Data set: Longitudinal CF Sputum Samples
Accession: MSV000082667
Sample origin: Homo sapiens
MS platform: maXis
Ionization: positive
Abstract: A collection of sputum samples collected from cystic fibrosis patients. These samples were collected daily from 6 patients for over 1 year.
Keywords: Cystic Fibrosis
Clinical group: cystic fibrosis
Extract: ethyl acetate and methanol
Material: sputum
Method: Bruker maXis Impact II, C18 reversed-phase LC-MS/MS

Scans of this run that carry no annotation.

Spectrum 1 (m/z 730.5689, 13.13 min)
1. mz=86.089 i=41
2. mz=135.114 i=41
3. mz=163.148 i=54
4. mz=184.071 i=1000
5. mz=185.073 i=73
6. mz=337.275 i=100
7. mz=339.289 i=378
8. mz=340.290 i=228
9. mz=390.277 i=42
10. mz=392.296 i=51
11. mz=523.498 i=37
12. mz=587.535 i=48
13. mz=589.549 i=84
14. mz=590.570 i=51

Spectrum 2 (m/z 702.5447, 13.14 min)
1. mz=121.096 i=54
2. mz=135.113 i=84
3. mz=149.130 i=112
4. mz=184.071 i=742
5. mz=247.238 i=51
6. mz=265.246 i=121
7. mz=266.282 i=98
8. mz=279.266 i=59
9. mz=339.289 i=1000
10. mz=340.292 i=242
11. mz=364.261 i=222
12. mz=365.264 i=69
13. mz=438.292 i=62
14. mz=561.515 i=65

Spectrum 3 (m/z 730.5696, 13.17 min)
1. mz=95.079 i=33
2. mz=124.995 i=34
3. mz=184.070 i=1000
4. mz=185.076 i=43
5. mz=294.313 i=34
6. mz=307.294 i=48
7. mz=337.271 i=205
8. mz=338.276 i=46
9. mz=339.287 i=625
10. mz=340.293 i=127
11. mz=392.289 i=82
12. mz=587.544 i=58
13. mz=589.559 i=97
14. mz=591.569 i=31

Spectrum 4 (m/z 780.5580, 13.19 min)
1. mz=146.977 i=162
2. mz=184.071 i=1000
3. mz=185.071 i=55
4. mz=337.272 i=87
5. mz=389.305 i=139
6. mz=390.309 i=58
7. mz=575.506 i=64
8. mz=595.470 i=50
9. mz=597.487 i=125
10. mz=598.493 i=79
11. mz=641.585 i=63
12. mz=721.475 i=118
13. mz=722.483 i=98
14. mz=780.554 i=201

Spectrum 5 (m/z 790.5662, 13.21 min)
1. mz=146.979 i=41
2. mz=184.071 i=1000
3. mz=185.074 i=56
4. mz=603.535 i=48
5. mz=605.549 i=160
6. mz=606.553 i=61
7. mz=731.497 i=129
8. mz=732.502 i=43
9. mz=735.533 i=43
10. mz=788.615 i=44
11. mz=790.568 i=70

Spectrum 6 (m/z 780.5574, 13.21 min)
1. mz=146.979 i=120
2. mz=184.070 i=1000
3. mz=337.270 i=69
4. mz=339.292 i=34
5. mz=389.303 i=145
6. mz=575.501 i=91
7. mz=597.480 i=71
8. mz=599.504 i=76
9. mz=641.596 i=35
10. mz=721.484 i=114
11. mz=722.482 i=76
12. mz=723.493 i=100
13. mz=778.546 i=53
14. mz=780.549 i=192

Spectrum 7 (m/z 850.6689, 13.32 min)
1. mz=184.071 i=1000
2. mz=185.074 i=67
3. mz=564.201 i=37
4. mz=577.518 i=31
5. mz=808.004 i=113
6. mz=850.672 i=51

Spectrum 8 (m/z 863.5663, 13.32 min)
1. mz=110.107 i=92
2. mz=167.021 i=92
3. mz=184.071 i=524
4. mz=207.995 i=133
5. mz=245.235 i=95
6. mz=261.225 i=86
7. mz=263.249 i=88
8. mz=267.268 i=104
9. mz=283.019 i=83
10. mz=601.509 i=105
11. mz=603.537 i=1000
12. mz=604.538 i=424
13. mz=605.551 i=491
14. mz=859.518 i=120

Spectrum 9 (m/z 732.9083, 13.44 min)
1. mz=120.077 i=127
2. mz=136.071 i=73
3. mz=184.070 i=735
4. mz=339.288 i=529
5. mz=340.288 i=155
6. mz=392.297 i=140
7. mz=544.328 i=152
8. mz=589.553 i=216
9. mz=590.552 i=128
10. mz=591.554 i=69
11. mz=629.357 i=66
12. mz=729.150 i=70
13. mz=730.180 i=64
14. mz=732.906 i=1000

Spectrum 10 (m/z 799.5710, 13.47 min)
1. mz=96.074 i=123
2. mz=120.077 i=145
3. mz=129.099 i=154
4. mz=157.096 i=126
5. mz=184.071 i=1000
6. mz=187.106 i=135
7. mz=187.140 i=245
8. mz=215.104 i=128
9. mz=215.137 i=231
10. mz=237.134 i=224
11. mz=471.265 i=136
12. mz=598.802 i=141
13. mz=605.550 i=184
14. mz=797.429 i=147

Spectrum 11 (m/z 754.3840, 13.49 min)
1. mz=120.077 i=209
2. mz=184.069 i=260
3. mz=187.140 i=1000
4. mz=215.139 i=857
5. mz=312.190 i=290
6. mz=520.782 i=147
7. mz=719.219 i=145
8. mz=735.545 i=149
9. mz=742.895 i=166
10. mz=751.002 i=157
11. mz=751.533 i=150
12. mz=752.040 i=183
13. mz=752.407 i=225
14. mz=752.547 i=215

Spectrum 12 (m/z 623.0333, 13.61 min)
1. mz=129.095 i=89
2. mz=247.938 i=77
3. mz=288.937 i=89
4. mz=327.061 i=83
5. mz=329.957 i=116
6. mz=331.950 i=136
7. mz=393.964 i=100
8. mz=456.003 i=98
9. mz=476.001 i=187
10. mz=477.986 i=226
11. mz=540.009 i=533
12. mz=557.683 i=78
13. mz=558.016 i=309
14. mz=623.031 i=1000

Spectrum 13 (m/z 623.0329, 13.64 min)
1. mz=167.999 i=99
2. mz=331.949 i=111
3. mz=393.968 i=285
4. mz=404.247 i=122
5. mz=413.976 i=139
6. mz=430.765 i=120
7. mz=455.992 i=117
8. mz=457.979 i=101
9. mz=475.986 i=122
10. mz=477.995 i=343
11. mz=496.246 i=105
12. mz=540.009 i=1000
13. mz=558.005 i=147
14. mz=623.029 i=704

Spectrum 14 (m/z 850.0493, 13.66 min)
1. mz=350.403 i=114
2. mz=440.658 i=87
3. mz=609.283 i=101
4. mz=631.613 i=113
5. mz=662.255 i=104
6. mz=671.027 i=94
7. mz=699.047 i=97
8. mz=702.691 i=85
9. mz=763.977 i=113
10. mz=780.305 i=87
11. mz=808.001 i=1000
12. mz=847.448 i=100
13. mz=847.647 i=107
14. mz=850.047 i=288

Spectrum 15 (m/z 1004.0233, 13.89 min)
1. mz=155.085 i=113
2. mz=553.611 i=63
3. mz=572.850 i=78
4. mz=619.876 i=101
5. mz=638.757 i=70
6. mz=816.240 i=63
7. mz=883.049 i=74
8. mz=891.465 i=95
9. mz=895.792 i=61
10. mz=906.349 i=66
11. mz=943.992 i=1000
12. mz=944.999 i=346
13. mz=946.013 i=59
14. mz=1000.809 i=73
